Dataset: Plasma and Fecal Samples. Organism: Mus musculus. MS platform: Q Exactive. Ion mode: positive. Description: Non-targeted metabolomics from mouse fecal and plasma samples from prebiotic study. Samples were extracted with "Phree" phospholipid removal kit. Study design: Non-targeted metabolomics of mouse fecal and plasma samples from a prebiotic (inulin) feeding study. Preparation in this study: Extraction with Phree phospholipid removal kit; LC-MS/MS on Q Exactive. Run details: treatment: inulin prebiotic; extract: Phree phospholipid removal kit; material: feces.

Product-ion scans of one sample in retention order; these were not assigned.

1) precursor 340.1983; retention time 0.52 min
msms <- data.frame(MZ = c(253.093, 137.046, 88.113, 99.044),
  relInt = c(1.000, 0.648, 0.269, 0.037))

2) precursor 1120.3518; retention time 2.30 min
msms <- data.frame(MZ = c(188.092, 478.154, 406.133, 257.063, 111.044, 1120.336, 244.079, 170.081, 388.120, 460.144, 1043.635, 447.110, 226.069, 275.075, 385.848, 150.050, 127.842, 194.940),
  relInt = c(1.000, 0.213, 0.199, 0.175, 0.152, 0.147, 0.131, 0.065, 0.055, 0.044, 0.044, 0.042, 0.042, 0.041, 0.037, 0.036, 0.034, 0.030))

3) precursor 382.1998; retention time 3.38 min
msms <- data.frame(MZ = c(382.197, 336.192, 318.181, 110.073, 300.170, 223.108, 116.073, 84.083, 205.098, 156.077, 86.098, 303.170, 364.180, 301.155, 338.208, 321.180, 230.093, 95.062),
  relInt = c(1.000, 0.832, 0.107, 0.088, 0.073, 0.048, 0.040, 0.039, 0.035, 0.033, 0.028, 0.026, 0.026, 0.026, 0.025, 0.025, 0.024, 0.022))

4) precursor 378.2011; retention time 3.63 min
msms <- data.frame(MZ = c(334.174, 195.074, 378.201, 237.121, 98.022, 116.071, 86.097, 84.081, 138.053, 120.081, 265.079, 202.144, 333.237, 88.076, 184.133, 130.050, 360.193),
  relInt = c(1.000, 0.690, 0.616, 0.346, 0.035, 0.027, 0.021, 0.019, 0.018, 0.018, 0.014, 0.013, 0.012, 0.012, 0.011, 0.011, 0.010))

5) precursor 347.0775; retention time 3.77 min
msms <- data.frame(MZ = c(249.110, 265.105, 247.094, 311.056, 231.099, 201.160, 347.078, 289.162, 329.067, 84.082, 86.098, 116.071, 311.240),
  relInt = c(1.000, 0.189, 0.127, 0.048, 0.035, 0.032, 0.028, 0.022, 0.021, 0.017, 0.016, 0.011, 0.010))

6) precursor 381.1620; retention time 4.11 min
msms <- data.frame(MZ = c(381.159, 363.152, 250.069, 268.079, 293.147, 152.068, 345.144, 275.137, 180.063, 222.111, 303.132, 335.158, 99.081, 81.071, 206.079, 327.134, 189.064, 123.044),
  relInt = c(1.000, 0.594, 0.306, 0.158, 0.132, 0.075, 0.055, 0.036, 0.031, 0.028, 0.026, 0.025, 0.024, 0.024, 0.023, 0.021, 0.020, 0.018))

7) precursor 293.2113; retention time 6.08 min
msms <- data.frame(MZ = c(275.200, 293.209, 151.112, 95.050, 107.086, 81.070, 95.086, 163.112, 93.070, 133.101, 119.086, 149.096, 145.101, 79.055, 105.070, 121.101, 257.190, 147.117),
  relInt = c(1.000, 0.999, 0.677, 0.479, 0.417, 0.371, 0.318, 0.305, 0.275, 0.268, 0.262, 0.243, 0.239, 0.219, 0.214, 0.202, 0.202, 0.198))

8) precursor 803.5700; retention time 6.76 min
msms <- data.frame(MZ = c(341.248, 359.258, 355.264, 323.237, 373.274, 281.226, 159.117, 213.163, 213.128, 305.227, 161.133, 231.138, 171.117, 199.148, 379.294, 81.071, 295.242, 279.210),
  relInt = c(1.000, 0.308, 0.119, 0.118, 0.065, 0.048, 0.048, 0.046, 0.046, 0.037, 0.032, 0.031, 0.031, 0.026, 0.025, 0.024, 0.024, 0.022))

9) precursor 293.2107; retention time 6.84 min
msms <- data.frame(MZ = c(293.207, 151.112, 275.200, 95.050, 95.086, 81.070, 163.112, 119.086, 107.086, 223.133, 177.127, 145.101, 93.070, 133.101, 149.096, 109.102, 105.070, 123.081),
  relInt = c(1.000, 0.848, 0.633, 0.427, 0.296, 0.271, 0.242, 0.203, 0.189, 0.187, 0.181, 0.181, 0.178, 0.169, 0.169, 0.164, 0.160, 0.154))

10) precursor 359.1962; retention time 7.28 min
msms <- data.frame(MZ = c(200.107, 184.112, 182.097, 313.191, 269.165, 184.076, 156.081, 210.091, 341.178, 158.096, 295.180, 141.091, 252.174, 212.094, 315.170, 95.086, 86.097, 143.073),
  relInt = c(1.000, 0.802, 0.744, 0.516, 0.442, 0.381, 0.331, 0.295, 0.151, 0.149, 0.134, 0.090, 0.078, 0.077, 0.074, 0.072, 0.069, 0.064))

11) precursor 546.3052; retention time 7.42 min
msms <- data.frame(MZ = c(413.305, 395.295, 466.353, 269.190, 377.284, 95.086, 145.101, 340.212, 109.102, 81.070, 159.117, 546.306, 97.102, 253.195, 448.342, 358.223, 107.086, 125.096),
  relInt = c(1.000, 0.387, 0.307, 0.047, 0.046, 0.044, 0.037, 0.035, 0.034, 0.033, 0.031, 0.030, 0.030, 0.029, 0.025, 0.020, 0.020, 0.019))

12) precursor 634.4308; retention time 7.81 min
msms <- data.frame(MZ = c(462.322, 444.311, 634.433, 426.300),
  relInt = c(1.000, 0.288, 0.223, 0.071))

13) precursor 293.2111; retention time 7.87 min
msms <- data.frame(MZ = c(293.208, 81.070, 95.086, 151.112, 275.200, 177.127, 163.112, 109.101, 93.070, 95.050, 107.049, 161.096, 99.081, 107.086, 159.117, 121.101, 133.101, 79.055),
  relInt = c(1.000, 0.876, 0.849, 0.706, 0.638, 0.533, 0.526, 0.389, 0.332, 0.329, 0.327, 0.322, 0.292, 0.273, 0.263, 0.263, 0.250, 0.250))

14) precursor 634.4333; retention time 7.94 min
msms <- data.frame(MZ = c(462.321, 634.434, 444.311, 426.301, 205.146),
  relInt = c(1.000, 0.169, 0.146, 0.024, 0.015))

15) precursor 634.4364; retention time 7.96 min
msms <- data.frame(MZ = c(462.322, 634.434, 444.311, 426.300, 205.146),
  relInt = c(1.000, 0.170, 0.138, 0.024, 0.015))

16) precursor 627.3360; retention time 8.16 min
msms <- data.frame(MZ = c(627.334, 267.168, 283.142, 313.152, 583.311, 452.214, 514.253, 424.221, 154.084, 426.238, 470.223, 311.137, 339.131, 176.092, 470.267, 200.068, 355.162, 277.152),
  relInt = c(1.000, 0.394, 0.239, 0.185, 0.172, 0.118, 0.103, 0.099, 0.087, 0.069, 0.063, 0.060, 0.057, 0.055, 0.039, 0.036, 0.035, 0.034))

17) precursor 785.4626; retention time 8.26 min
msms <- data.frame(MZ = c(315.229, 333.240, 411.250, 397.203),
  relInt = c(1.000, 0.492, 0.260, 0.012))

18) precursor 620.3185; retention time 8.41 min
msms <- data.frame(MZ = c(230.042, 620.319, 413.266, 448.343),
  relInt = c(1.000, 0.904, 0.265, 0.021))

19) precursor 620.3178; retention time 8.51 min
msms <- data.frame(MZ = c(230.042, 620.319, 413.266, 448.341, 110.072),
  relInt = c(1.000, 0.921, 0.289, 0.029, 0.012))

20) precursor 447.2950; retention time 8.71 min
msms <- data.frame(MZ = c(137.046, 306.279, 279.232, 415.270, 95.086, 136.062, 121.101, 81.070, 109.101, 139.112, 93.070),
  relInt = c(1.000, 0.108, 0.031, 0.029, 0.027, 0.027, 0.024, 0.024, 0.015, 0.013, 0.013))

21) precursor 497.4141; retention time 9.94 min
msms <- data.frame(MZ = c(88.113, 174.055, 410.305, 155.010, 98.985, 95.086, 81.070, 162.055, 157.015, 156.014, 188.071, 109.102, 173.021, 97.102, 83.086, 93.070, 125.096, 100.989),
  relInt = c(1.000, 0.513, 0.461, 0.100, 0.074, 0.038, 0.033, 0.031, 0.028, 0.024, 0.024, 0.024, 0.022, 0.019, 0.018, 0.016, 0.015, 0.014))

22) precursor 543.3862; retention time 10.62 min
msms <- data.frame(MZ = c(543.387, 251.125, 485.381, 95.086),
  relInt = c(1.000, 0.111, 0.105, 0.005))

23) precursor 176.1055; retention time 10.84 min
msms <- data.frame(MZ = c(135.079, 176.106, 134.071, 94.053, 82.053, 108.069, 95.061, 93.045, 153.090, 109.040, 120.056, 161.082, 136.074, 96.045, 136.087),
  relInt = c(1.000, 0.461, 0.422, 0.139, 0.075, 0.046, 0.039, 0.037, 0.028, 0.021, 0.016, 0.015, 0.010, 0.010, 0.010))

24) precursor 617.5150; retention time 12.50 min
msms <- data.frame(MZ = c(617.517, 321.240, 335.256, 323.255, 319.260),
  relInt = c(1.000, 0.153, 0.061, 0.008, 0.005))

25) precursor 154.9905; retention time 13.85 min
msms <- data.frame(MZ = c(113.964, 131.974, 90.948, 154.990),
  relInt = c(1.000, 0.266, 0.108, 0.034))

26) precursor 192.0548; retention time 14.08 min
msms <- data.frame(MZ = c(169.040, 151.029, 146.060, 167.024, 149.014, 179.035, 87.092, 123.965, 128.020, 174.055, 149.998, 192.056, 177.019, 153.008, 146.096, 134.998, 166.988, 165.008),
  relInt = c(1.000, 0.911, 0.398, 0.209, 0.124, 0.079, 0.067, 0.060, 0.056, 0.035, 0.022, 0.021, 0.019, 0.018, 0.017, 0.017, 0.012, 0.011))

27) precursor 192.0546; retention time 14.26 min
msms <- data.frame(MZ = c(169.040, 151.029, 146.060, 167.024, 149.014, 179.035, 123.965, 87.092, 128.020, 174.055, 153.008, 177.020, 146.096, 134.998, 149.997, 152.014, 146.980),
  relInt = c(1.000, 0.870, 0.534, 0.203, 0.132, 0.084, 0.072, 0.063, 0.041, 0.039, 0.022, 0.021, 0.018, 0.016, 0.015, 0.013, 0.010))
